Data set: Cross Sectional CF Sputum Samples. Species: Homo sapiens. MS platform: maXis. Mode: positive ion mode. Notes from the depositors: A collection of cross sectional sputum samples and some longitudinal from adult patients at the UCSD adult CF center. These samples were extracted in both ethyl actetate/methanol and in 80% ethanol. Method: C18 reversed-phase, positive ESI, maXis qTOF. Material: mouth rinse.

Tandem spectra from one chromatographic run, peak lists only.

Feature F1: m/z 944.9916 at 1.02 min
#1 peak 290.9160 / 746
#2 peak 312.0944 / 520
#3 peak 349.1908 / 507
#4 peak 379.4378 / 563
#5 peak 556.5664 / 704
#6 peak 579.7599 / 563
#7 peak 600.5736 / 619
#8 peak 602.8118 / 732
#9 peak 606.6298 / 450
#10 peak 635.6809 / 450
#11 peak 715.0876 / 717
#12 peak 776.2690 / 999
#13 peak 776.7288 / 661
#14 peak 944.9868 / 520

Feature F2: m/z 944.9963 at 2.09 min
#1 peak 158.0545 / 999
#2 peak 189.0929 / 839
#3 peak 248.8804 / 617
#4 peak 258.8006 / 691
#5 peak 300.1402 / 617
#6 peak 543.0401 / 481
#7 peak 556.3887 / 543
#8 peak 597.8783 / 481
#9 peak 712.6875 / 580
#10 peak 730.4209 / 654
#11 peak 734.8815 / 642
#12 peak 735.0864 / 531
#13 peak 938.8708 / 629
#14 peak 944.9933 / 790

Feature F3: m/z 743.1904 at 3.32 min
#1 peak 81.1110 / 120
#2 peak 191.0144 / 122
#3 peak 203.9873 / 243
#4 peak 204.0254 / 115
#5 peak 216.8848 / 115
#6 peak 221.1215 / 108
#7 peak 278.1405 / 110
#8 peak 308.6729 / 138
#9 peak 313.0402 / 112
#10 peak 394.0727 / 999
#11 peak 394.1239 / 181
#12 peak 395.0715 / 155
#13 peak 396.0732 / 260
#14 peak 397.0723 / 122

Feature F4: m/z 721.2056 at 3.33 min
#1 peak 163.1874 / 51
#2 peak 182.0016 / 79
#3 peak 213.0428 / 229
#4 peak 229.0736 / 52
#5 peak 240.0610 / 80
#6 peak 275.1316 / 56
#7 peak 294.1051 / 101
#8 peak 328.0959 / 91
#9 peak 372.0894 / 999
#10 peak 372.1397 / 88
#11 peak 373.0924 / 116
#12 peak 374.0891 / 60
#13 peak 504.1943 / 55
#14 peak 631.8185 / 55

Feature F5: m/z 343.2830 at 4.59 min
#1 peak 82.0341 / 84
#2 peak 97.0631 / 107
#3 peak 107.0527 / 78
#4 peak 109.0713 / 81
#5 peak 119.0167 / 82
#6 peak 123.0836 / 93
#7 peak 163.0492 / 85
#8 peak 170.0210 / 77
#9 peak 173.0600 / 101
#10 peak 183.1505 / 105
#11 peak 226.1906 / 70
#12 peak 240.2133 / 999
#13 peak 241.2142 / 346
#14 peak 258.0045 / 76

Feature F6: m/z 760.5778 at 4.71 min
#1 peak 98.9650 / 106
#2 peak 101.0711 / 112
#3 peak 168.0822 / 103
#4 peak 175.0641 / 120
#5 peak 184.0504 / 999
#6 peak 249.1406 / 115
#7 peak 349.1908 / 115
#8 peak 380.7596 / 127
#9 peak 404.1824 / 110
#10 peak 406.1833 / 117
#11 peak 436.7301 / 110
#12 peak 442.2103 / 113
#13 peak 495.1288 / 108
#14 peak 504.5063 / 113

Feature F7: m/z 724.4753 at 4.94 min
#1 peak 87.0087 / 60
#2 peak 155.0433 / 69
#3 peak 159.0508 / 63
#4 peak 184.0531 / 117
#5 peak 261.1083 / 65
#6 peak 304.2732 / 61
#7 peak 305.2771 / 99
#8 peak 337.0870 / 73
#9 peak 363.2876 / 61
#10 peak 437.1863 / 999
#11 peak 438.1892 / 341
#12 peak 472.7656 / 61
#13 peak 540.4745 / 83
#14 peak 681.4656 / 72

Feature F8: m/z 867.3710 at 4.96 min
#1 peak 150.9811 / 101
#2 peak 184.0524 / 195
#3 peak 185.0707 / 110
#4 peak 191.9605 / 112
#5 peak 200.8230 / 155
#6 peak 210.0583 / 101
#7 peak 288.1353 / 109
#8 peak 414.9927 / 110
#9 peak 437.1855 / 264
#10 peak 453.1601 / 999
#11 peak 454.1642 / 221
#12 peak 456.1618 / 165
#13 peak 569.1681 / 105
#14 peak 600.9048 / 150

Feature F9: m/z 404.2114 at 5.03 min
#1 peak 83.0087 / 73
#2 peak 84.0112 / 80
#3 peak 147.0851 / 61
#4 peak 174.9916 / 953
#5 peak 193.0006 / 146
#6 peak 231.0584 / 184
#7 peak 243.0653 / 70
#8 peak 249.0730 / 97
#9 peak 275.0473 / 194
#10 peak 311.0034 / 73
#11 peak 331.1178 / 999
#12 peak 332.1204 / 67
#13 peak 333.1165 / 128
#14 peak 387.1840 / 68

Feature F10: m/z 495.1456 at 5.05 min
#1 peak 107.9910 / 96
#2 peak 124.9771 / 103
#3 peak 133.0664 / 140
#4 peak 164.9011 / 96
#5 peak 184.0505 / 158
#6 peak 185.0519 / 93
#7 peak 246.0062 / 110
#8 peak 259.0819 / 103
#9 peak 263.0458 / 96
#10 peak 296.9147 / 115
#11 peak 337.0946 / 96
#12 peak 437.1882 / 999
#13 peak 438.1869 / 334
#14 peak 439.2016 / 113

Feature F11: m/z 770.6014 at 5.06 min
#1 peak 107.0219 / 49
#2 peak 124.9674 / 51
#3 peak 162.0387 / 51
#4 peak 184.0506 / 999
#5 peak 185.0536 / 58
#6 peak 185.0843 / 51
#7 peak 186.0540 / 90
#8 peak 212.0166 / 64
#9 peak 215.1518 / 58
#10 peak 265.2560 / 56
#11 peak 326.1969 / 51
#12 peak 437.1833 / 152
#13 peak 438.1891 / 107
#14 peak 631.1583 / 54

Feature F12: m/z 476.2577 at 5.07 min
#1 peak 91.0143 / 152
#2 peak 98.1083 / 160
#3 peak 107.0342 / 137
#4 peak 107.0513 / 267
#5 peak 108.0612 / 145
#6 peak 109.8442 / 163
#7 peak 119.0542 / 999
#8 peak 120.0581 / 217
#9 peak 129.8293 / 130
#10 peak 134.9770 / 139
#11 peak 135.0521 / 351
#12 peak 174.9905 / 160
#13 peak 181.0733 / 158
#14 peak 350.1314 / 134

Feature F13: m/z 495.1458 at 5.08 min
#1 peak 107.0486 / 81
#2 peak 135.0501 / 93
#3 peak 184.0503 / 135
#4 peak 197.0375 / 83
#5 peak 199.0745 / 112
#6 peak 235.0456 / 72
#7 peak 251.0459 / 112
#8 peak 277.0505 / 78
#9 peak 285.0593 / 79
#10 peak 303.1105 / 250
#11 peak 330.2524 / 89
#12 peak 332.9712 / 72
#13 peak 437.1853 / 999
#14 peak 438.1896 / 150

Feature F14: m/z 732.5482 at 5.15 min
#1 peak 103.0196 / 62
#2 peak 117.0583 / 50
#3 peak 140.0458 / 57
#4 peak 184.0501 / 999
#5 peak 185.0540 / 108
#6 peak 186.0674 / 51
#7 peak 205.1171 / 51
#8 peak 316.3059 / 179
#9 peak 320.1498 / 51
#10 peak 349.2465 / 50
#11 peak 393.2898 / 49
#12 peak 437.1876 / 257
#13 peak 438.1882 / 110
#14 peak 636.3377 / 54

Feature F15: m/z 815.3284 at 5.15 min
#1 peak 126.0686 / 141
#2 peak 135.0578 / 125
#3 peak 145.0284 / 127
#4 peak 146.9744 / 131
#5 peak 184.0493 / 999
#6 peak 211.1692 / 180
#7 peak 232.0467 / 127
#8 peak 437.1936 / 127
#9 peak 437.2328 / 147
#10 peak 438.1938 / 160
#11 peak 439.2002 / 150
#12 peak 751.3982 / 129
#13 peak 756.3815 / 160
#14 peak 812.5896 / 139

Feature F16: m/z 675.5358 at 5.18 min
#1 peak 98.9491 / 145
#2 peak 135.0509 / 103
#3 peak 151.9992 / 110
#4 peak 153.0305 / 100
#5 peak 184.0495 / 999
#6 peak 185.0572 / 208
#7 peak 207.1523 / 103
#8 peak 259.1266 / 101
#9 peak 416.7157 / 132
#10 peak 437.1873 / 454
#11 peak 438.1911 / 203
#12 peak 453.0107 / 96
#13 peak 528.2800 / 115
#14 peak 602.3140 / 105

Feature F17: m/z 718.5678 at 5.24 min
#1 peak 184.0499 / 999
#2 peak 184.0863 / 44
#3 peak 185.0500 / 53
#4 peak 302.1996 / 42
#5 peak 437.1851 / 131
#6 peak 577.5146 / 142
#7 peak 578.5171 / 47

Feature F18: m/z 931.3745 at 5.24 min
#1 peak 243.1270 / 131
#2 peak 255.1131 / 133
#3 peak 260.0427 / 137
#4 peak 381.0543 / 145
#5 peak 421.2773 / 137
#6 peak 437.1856 / 240
#7 peak 453.1554 / 129
#8 peak 456.8621 / 123
#9 peak 492.3105 / 137
#10 peak 495.1817 / 216
#11 peak 517.1639 / 999
#12 peak 518.1658 / 135
#13 peak 519.1727 / 240
#14 peak 879.6364 / 189

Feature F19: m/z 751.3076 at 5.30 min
#1 peak 184.0489 / 117
#2 peak 337.0930 / 496
#3 peak 338.0932 / 145
#4 peak 437.1852 / 999
#5 peak 438.1881 / 317
#6 peak 439.1848 / 50

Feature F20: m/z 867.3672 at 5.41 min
#1 peak 86.0586 / 162
#2 peak 264.1497 / 158
#3 peak 283.2662 / 149
#4 peak 355.1749 / 155
#5 peak 437.1829 / 263
#6 peak 451.1963 / 382
#7 peak 451.2589 / 160
#8 peak 452.2016 / 270
#9 peak 453.1610 / 999
#10 peak 453.2088 / 251
#11 peak 454.1592 / 270
#12 peak 456.1770 / 258
#13 peak 603.5262 / 217
#14 peak 605.5353 / 233

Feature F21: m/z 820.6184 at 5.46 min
#1 peak 79.0128 / 132
#2 peak 107.9310 / 142
#3 peak 134.9701 / 120
#4 peak 140.1141 / 120
#5 peak 146.9501 / 136
#6 peak 184.0493 / 999
#7 peak 204.0648 / 138
#8 peak 232.9532 / 146
#9 peak 314.0679 / 140
#10 peak 437.1880 / 339
#11 peak 459.1712 / 152
#12 peak 649.5392 / 120
#13 peak 757.5085 / 142
#14 peak 816.5857 / 274

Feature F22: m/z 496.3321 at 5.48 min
#1 peak 79.0854 / 73
#2 peak 86.0596 / 76
#3 peak 105.0786 / 82
#4 peak 112.9483 / 113
#5 peak 124.9676 / 328
#6 peak 137.0991 / 77
#7 peak 171.0572 / 73
#8 peak 184.0501 / 999
#9 peak 242.2601 / 87
#10 peak 393.0685 / 83
#11 peak 419.1993 / 76
#12 peak 437.1867 / 812
#13 peak 438.1888 / 177
#14 peak 494.5616 / 302

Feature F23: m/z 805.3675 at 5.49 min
#1 peak 146.9523 / 51
#2 peak 184.0512 / 110
#3 peak 391.1599 / 54
#4 peak 437.1862 / 999
#5 peak 438.1882 / 279
#6 peak 439.1919 / 57

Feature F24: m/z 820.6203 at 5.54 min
#1 peak 130.0448 / 71
#2 peak 137.1015 / 67
#3 peak 184.0501 / 999
#4 peak 184.1229 / 87
#5 peak 185.0590 / 83
#6 peak 187.1189 / 66
#7 peak 194.9752 / 73
#8 peak 327.1172 / 66
#9 peak 373.1297 / 75
#10 peak 437.1894 / 176
#11 peak 547.3714 / 72
#12 peak 723.5662 / 75
#13 peak 757.5239 / 87
#14 peak 759.5189 / 105

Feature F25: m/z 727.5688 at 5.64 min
#1 peak 76.9981 / 174
#2 peak 124.9661 / 205
#3 peak 146.9536 / 235
#4 peak 184.0496 / 999
#5 peak 205.2455 / 170
#6 peak 263.2155 / 199
#7 peak 337.2602 / 490
#8 peak 340.2699 / 164
#9 peak 364.2635 / 180
#10 peak 585.5167 / 162
#11 peak 587.5331 / 176
#12 peak 666.4806 / 168
#13 peak 668.4860 / 286
#14 peak 669.4904 / 158

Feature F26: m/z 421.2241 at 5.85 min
#1 peak 107.0693 / 178
#2 peak 108.0137 / 165
#3 peak 109.0661 / 199
#4 peak 146.9624 / 158
#5 peak 152.9912 / 155
#6 peak 178.0202 / 149
#7 peak 200.9386 / 160
#8 peak 221.0486 / 153
#9 peak 285.0958 / 178
#10 peak 285.1432 / 142
#11 peak 321.1339 / 140
#12 peak 406.3636 / 140
#13 peak 418.4424 / 155
#14 peak 419.1718 / 999

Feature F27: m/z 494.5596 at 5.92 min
#1 peak 211.0278 / 89
#2 peak 226.0712 / 109
#3 peak 227.2325 / 100
#4 peak 237.0953 / 104
#5 peak 242.0403 / 93
#6 peak 242.2724 / 89
#7 peak 255.0974 / 91
#8 peak 255.9809 / 91
#9 peak 270.2953 / 95
#10 peak 291.2147 / 106
#11 peak 293.1516 / 87
#12 peak 323.9352 / 93
#13 peak 343.1803 / 91
#14 peak 494.5584 / 999

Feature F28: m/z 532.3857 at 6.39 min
#1 peak 126.0220 / 144
#2 peak 148.0687 / 110
#3 peak 166.0702 / 128
#4 peak 237.1446 / 121
#5 peak 321.2753 / 121
#6 peak 355.1343 / 112
#7 peak 373.1411 / 119
#8 peak 433.8067 / 150
#9 peak 446.2543 / 173
#10 peak 488.1958 / 132
#11 peak 497.5034 / 119
#12 peak 519.3951 / 114
#13 peak 530.5039 / 137
#14 peak 532.3868 / 999

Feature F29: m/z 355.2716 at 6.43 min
#1 peak 123.0575 / 107
#2 peak 124.9707 / 102
#3 peak 166.0754 / 88
#4 peak 184.0448 / 102
#5 peak 195.0309 / 109
#6 peak 198.9515 / 93
#7 peak 222.0777 / 85
#8 peak 231.1149 / 107
#9 peak 244.0461 / 114
#10 peak 254.1208 / 95
#11 peak 264.2472 / 75
#12 peak 282.2607 / 90
#13 peak 294.1060 / 80
#14 peak 355.2709 / 999

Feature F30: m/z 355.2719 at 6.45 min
#1 peak 114.0607 / 75
#2 peak 120.0366 / 102
#3 peak 123.9946 / 113
#4 peak 141.0433 / 102
#5 peak 147.0833 / 78
#6 peak 148.0616 / 95
#7 peak 148.0785 / 95
#8 peak 154.1324 / 90
#9 peak 162.1099 / 103
#10 peak 254.1906 / 125
#11 peak 255.7271 / 83
#12 peak 300.2746 / 85
#13 peak 310.3347 / 78
#14 peak 355.2746 / 999

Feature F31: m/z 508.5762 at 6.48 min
#1 peak 146.9964 / 56
#2 peak 181.0201 / 56
#3 peak 203.0753 / 68
#4 peak 223.0267 / 120
#5 peak 243.1059 / 52
#6 peak 256.2819 / 56
#7 peak 335.1847 / 82
#8 peak 353.2712 / 61
#9 peak 369.7887 / 56
#10 peak 377.0824 / 104
#11 peak 395.0905 / 55
#12 peak 453.1260 / 65
#13 peak 455.1242 / 72
#14 peak 508.5761 / 999

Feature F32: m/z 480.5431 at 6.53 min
#1 peak 109.0890 / 77
#2 peak 171.1143 / 60
#3 peak 183.0532 / 71
#4 peak 187.0878 / 67
#5 peak 211.1086 / 72
#6 peak 224.1285 / 66
#7 peak 228.2526 / 71
#8 peak 235.1274 / 108
#9 peak 298.1973 / 79
#10 peak 308.2781 / 69
#11 peak 355.2313 / 61
#12 peak 378.0800 / 75
#13 peak 460.6549 / 63
#14 peak 480.5440 / 999

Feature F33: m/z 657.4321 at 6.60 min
#1 peak 163.0866 / 137
#2 peak 219.1562 / 101
#3 peak 267.1067 / 722
#4 peak 268.1127 / 116
#5 peak 323.1729 / 999
#6 peak 324.1767 / 191
#7 peak 331.1161 / 119
#8 peak 387.1862 / 198
#9 peak 415.1677 / 296
#10 peak 433.1457 / 289
#11 peak 471.2312 / 282
#12 peak 472.2351 / 133
#13 peak 527.2939 / 250
#14 peak 639.3153 / 159

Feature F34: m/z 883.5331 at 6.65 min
#1 peak 184.0509 / 151
#2 peak 283.0042 / 58
#3 peak 553.2531 / 999
#4 peak 554.2567 / 349
#5 peak 555.2617 / 112

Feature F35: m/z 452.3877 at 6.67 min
#1 peak 55.9574 / 152
#2 peak 89.0239 / 457
#3 peak 89.0406 / 155
#4 peak 133.0591 / 228
#5 peak 151.0694 / 145
#6 peak 195.1015 / 187
#7 peak 214.2285 / 150
#8 peak 221.9323 / 141
#9 peak 228.2137 / 152
#10 peak 239.1307 / 999
#11 peak 240.1385 / 138
#12 peak 244.1297 / 150
#13 peak 256.2472 / 136
#14 peak 330.1659 / 145

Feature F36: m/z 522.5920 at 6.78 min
#1 peak 49.9758 / 25
#2 peak 97.0633 / 25
#3 peak 137.1039 / 25
#4 peak 162.0288 / 24
#5 peak 269.2866 / 22
#6 peak 270.2601 / 24
#7 peak 270.2984 / 48
#8 peak 271.3000 / 25
#9 peak 319.6917 / 25
#10 peak 486.5370 / 23
#11 peak 519.3589 / 28
#12 peak 519.5674 / 23
#13 peak 520.5757 / 100
#14 peak 522.5918 / 999

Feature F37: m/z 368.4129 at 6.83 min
#1 peak 83.0514 / 119
#2 peak 109.0702 / 91
#3 peak 111.0730 / 104
#4 peak 139.0499 / 93
#5 peak 147.0886 / 136
#6 peak 157.0760 / 132
#7 peak 163.1262 / 106
#8 peak 173.0600 / 99
#9 peak 242.2661 / 71
#10 peak 255.2783 / 104
#11 peak 272.1384 / 82
#12 peak 324.1247 / 86
#13 peak 348.3517 / 97
#14 peak 368.4144 / 999

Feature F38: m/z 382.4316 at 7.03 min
#1 peak 109.0290 / 74
#2 peak 109.0664 / 150
#3 peak 123.0486 / 77
#4 peak 158.1609 / 85
#5 peak 186.1927 / 58
#6 peak 206.1411 / 65
#7 peak 229.0948 / 70
#8 peak 242.2670 / 82
#9 peak 252.2512 / 108
#10 peak 271.3034 / 84
#11 peak 290.1848 / 69
#12 peak 324.3210 / 80
#13 peak 328.1790 / 63
#14 peak 382.4318 / 999

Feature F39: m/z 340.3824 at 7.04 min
#1 peak 124.9685 / 104
#2 peak 225.9999 / 128
#3 peak 236.0866 / 104
#4 peak 236.2272 / 145
#5 peak 237.2274 / 94
#6 peak 264.2440 / 85
#7 peak 275.1054 / 136
#8 peak 283.1264 / 111
#9 peak 296.1368 / 107
#10 peak 307.3126 / 92
#11 peak 320.7307 / 128
#12 peak 338.2491 / 121
#13 peak 338.3279 / 130
#14 peak 340.3817 / 999

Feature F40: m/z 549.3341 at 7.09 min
#1 peak 67.9505 / 316
#2 peak 133.0356 / 225
#3 peak 167.0469 / 276
#4 peak 179.0874 / 219
#5 peak 181.1430 / 199
#6 peak 185.0576 / 216
#7 peak 207.0446 / 350
#8 peak 225.0566 / 877
#9 peak 226.0634 / 236
#10 peak 437.2044 / 319
#11 peak 438.3106 / 205
#12 peak 489.3073 / 560
#13 peak 490.3185 / 228
#14 peak 549.3341 / 999

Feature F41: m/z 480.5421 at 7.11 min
#1 peak 103.8933 / 64
#2 peak 123.0880 / 64
#3 peak 227.8920 / 62
#4 peak 228.2144 / 91
#5 peak 236.2173 / 96
#6 peak 264.2489 / 119
#7 peak 266.0820 / 60
#8 peak 270.3035 / 69
#9 peak 298.2896 / 68
#10 peak 477.4883 / 58
#11 peak 478.3386 / 59
#12 peak 478.5105 / 90
#13 peak 478.8315 / 61
#14 peak 480.5411 / 999

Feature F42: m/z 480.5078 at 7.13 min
#1 peak 88.0357 / 106
#2 peak 121.0690 / 99
#3 peak 133.0572 / 133
#4 peak 137.0291 / 108
#5 peak 143.8550 / 123
#6 peak 228.2070 / 187
#7 peak 228.2464 / 116
#8 peak 239.1414 / 108
#9 peak 254.2628 / 183
#10 peak 256.2477 / 183
#11 peak 308.1139 / 113
#12 peak 311.1538 / 116
#13 peak 464.5117 / 133
#14 peak 480.5104 / 999

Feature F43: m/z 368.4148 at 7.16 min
#1 peak 91.0219 / 157
#2 peak 109.0640 / 143
#3 peak 119.0710 / 195
#4 peak 137.1013 / 122
#5 peak 172.1480 / 136
#6 peak 196.0619 / 136
#7 peak 200.1813 / 141
#8 peak 312.3615 / 153
#9 peak 324.3111 / 134
#10 peak 325.3177 / 139
#11 peak 326.2938 / 125
#12 peak 366.2603 / 155
#13 peak 366.3478 / 153
#14 peak 368.4154 / 999

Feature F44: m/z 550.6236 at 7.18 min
#1 peak 132.0752 / 67
#2 peak 137.0317 / 67
#3 peak 163.1214 / 67
#4 peak 257.2423 / 60
#5 peak 270.2628 / 68
#6 peak 282.2638 / 97
#7 peak 283.2700 / 115
#8 peak 289.0714 / 64
#9 peak 377.1803 / 66
#10 peak 387.2228 / 60
#11 peak 535.5560 / 60
#12 peak 548.5250 / 61
#13 peak 548.6074 / 86
#14 peak 550.6223 / 999

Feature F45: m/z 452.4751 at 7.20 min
#1 peak 87.9071 / 76
#2 peak 104.0761 / 96
#3 peak 116.0699 / 91
#4 peak 170.0680 / 76
#5 peak 200.1781 / 124
#6 peak 203.0696 / 76
#7 peak 226.2381 / 76
#8 peak 228.2129 / 172
#9 peak 229.1819 / 77
#10 peak 229.2194 / 98
#11 peak 286.1079 / 96
#12 peak 287.8963 / 76
#13 peak 385.9018 / 77
#14 peak 452.4759 / 999

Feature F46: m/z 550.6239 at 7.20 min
#1 peak 87.0074 / 75
#2 peak 89.0201 / 91
#3 peak 95.0500 / 76
#4 peak 133.0803 / 84
#5 peak 152.1196 / 81
#6 peak 235.1800 / 83
#7 peak 236.1109 / 84
#8 peak 270.2635 / 90
#9 peak 298.3281 / 107
#10 peak 311.2813 / 114
#11 peak 390.1860 / 83
#12 peak 434.4612 / 79
#13 peak 548.5665 / 84
#14 peak 550.6244 / 999

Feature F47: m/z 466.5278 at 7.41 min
#1 peak 74.9507 / 15
#2 peak 89.0180 / 16
#3 peak 177.0656 / 15
#4 peak 207.8855 / 13
#5 peak 214.2288 / 37
#6 peak 242.2645 / 46
#7 peak 243.2715 / 25
#8 peak 270.2992 / 23
#9 peak 276.1245 / 13
#10 peak 369.7687 / 14
#11 peak 393.8695 / 14
#12 peak 396.1770 / 16
#13 peak 464.5201 / 19
#14 peak 466.5280 / 999

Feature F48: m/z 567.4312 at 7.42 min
#1 peak 174.1030 / 97
#2 peak 175.0866 / 105
#3 peak 181.0251 / 118
#4 peak 202.1028 / 385
#5 peak 220.1104 / 165
#6 peak 221.0966 / 153
#7 peak 230.0970 / 118
#8 peak 248.1102 / 999
#9 peak 249.1128 / 227
#10 peak 266.1230 / 867
#11 peak 282.2645 / 132
#12 peak 310.3001 / 203
#13 peak 311.3034 / 167
#14 peak 564.6367 / 96

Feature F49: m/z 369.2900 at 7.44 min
#1 peak 77.0139 / 309
#2 peak 83.9985 / 531
#3 peak 87.0013 / 388
#4 peak 99.0102 / 777
#5 peak 127.0078 / 999
#6 peak 189.0930 / 325
#7 peak 227.1008 / 444
#8 peak 272.1322 / 301
#9 peak 282.3027 / 714
#10 peak 309.7111 / 388
#11 peak 324.3188 / 476
#12 peak 352.1321 / 365
#13 peak 366.4166 / 293
#14 peak 366.9038 / 325

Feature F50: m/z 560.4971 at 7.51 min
#1 peak 137.0317 / 154
#2 peak 255.2152 / 121
#3 peak 270.2335 / 107
#4 peak 283.0760 / 123
#5 peak 322.9845 / 115
#6 peak 358.7589 / 105
#7 peak 398.1825 / 146
#8 peak 461.2359 / 109
#9 peak 488.4507 / 119
#10 peak 517.7021 / 111
#11 peak 558.4879 / 193
#12 peak 558.5403 / 283
#13 peak 558.5744 / 117
#14 peak 560.4943 / 999

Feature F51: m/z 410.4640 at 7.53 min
#1 peak 107.0502 / 41
#2 peak 109.0684 / 205
#3 peak 110.0447 / 39
#4 peak 110.0760 / 47
#5 peak 112.9465 / 47
#6 peak 147.0666 / 40
#7 peak 158.9485 / 45
#8 peak 186.2012 / 47
#9 peak 187.2144 / 45
#10 peak 214.2316 / 45
#11 peak 215.2458 / 41
#12 peak 242.2640 / 68
#13 peak 252.2957 / 39
#14 peak 410.4628 / 999

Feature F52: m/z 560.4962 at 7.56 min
#1 peak 109.0621 / 70
#2 peak 148.9628 / 55
#3 peak 285.1201 / 54
#4 peak 348.0777 / 89
#5 peak 381.1171 / 63
#6 peak 437.8822 / 82
#7 peak 443.2901 / 84
#8 peak 475.9658 / 89
#9 peak 502.9722 / 59
#10 peak 542.6606 / 60
#11 peak 543.4991 / 60
#12 peak 558.4880 / 294
#13 peak 558.5676 / 71
#14 peak 560.4949 / 999

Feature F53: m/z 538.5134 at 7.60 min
#1 peak 250.2410 / 46
#2 peak 252.2514 / 217
#3 peak 262.2354 / 182
#4 peak 263.2390 / 75
#5 peak 264.2523 / 999
#6 peak 264.3043 / 53
#7 peak 265.2544 / 226
#8 peak 282.2628 / 233
#9 peak 284.2762 / 74
#10 peak 536.5703 / 285

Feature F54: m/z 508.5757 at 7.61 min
#1 peak 131.0442 / 37
#2 peak 133.0458 / 35
#3 peak 163.1110 / 32
#4 peak 236.2206 / 53
#5 peak 256.2841 / 52
#6 peak 269.2372 / 48
#7 peak 270.3004 / 34
#8 peak 350.7380 / 33
#9 peak 477.7451 / 40
#10 peak 483.4848 / 36
#11 peak 492.5421 / 40
#12 peak 506.4283 / 50
#13 peak 506.5641 / 33
#14 peak 508.5742 / 999

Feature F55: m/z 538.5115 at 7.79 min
#1 peak 121.0669 / 44
#2 peak 211.2069 / 46
#3 peak 233.8250 / 49
#4 peak 239.2185 / 44
#5 peak 252.2531 / 130
#6 peak 256.2516 / 64
#7 peak 258.9957 / 49
#8 peak 262.2371 / 95
#9 peak 264.2515 / 999
#10 peak 265.2550 / 153
#11 peak 282.2593 / 178
#12 peak 284.2657 / 78
#13 peak 371.2461 / 47
#14 peak 536.5691 / 44

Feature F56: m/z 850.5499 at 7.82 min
#1 peak 120.0450 / 81
#2 peak 146.9520 / 149
#3 peak 154.0234 / 82
#4 peak 184.0500 / 999
#5 peak 185.0559 / 99
#6 peak 293.9615 / 108
#7 peak 478.3270 / 109
#8 peak 504.3330 / 91
#9 peak 561.2709 / 82
#10 peak 728.5197 / 93
#11 peak 735.5781 / 102
#12 peak 782.5634 / 211
#13 peak 783.5629 / 200
#14 peak 784.5670 / 112
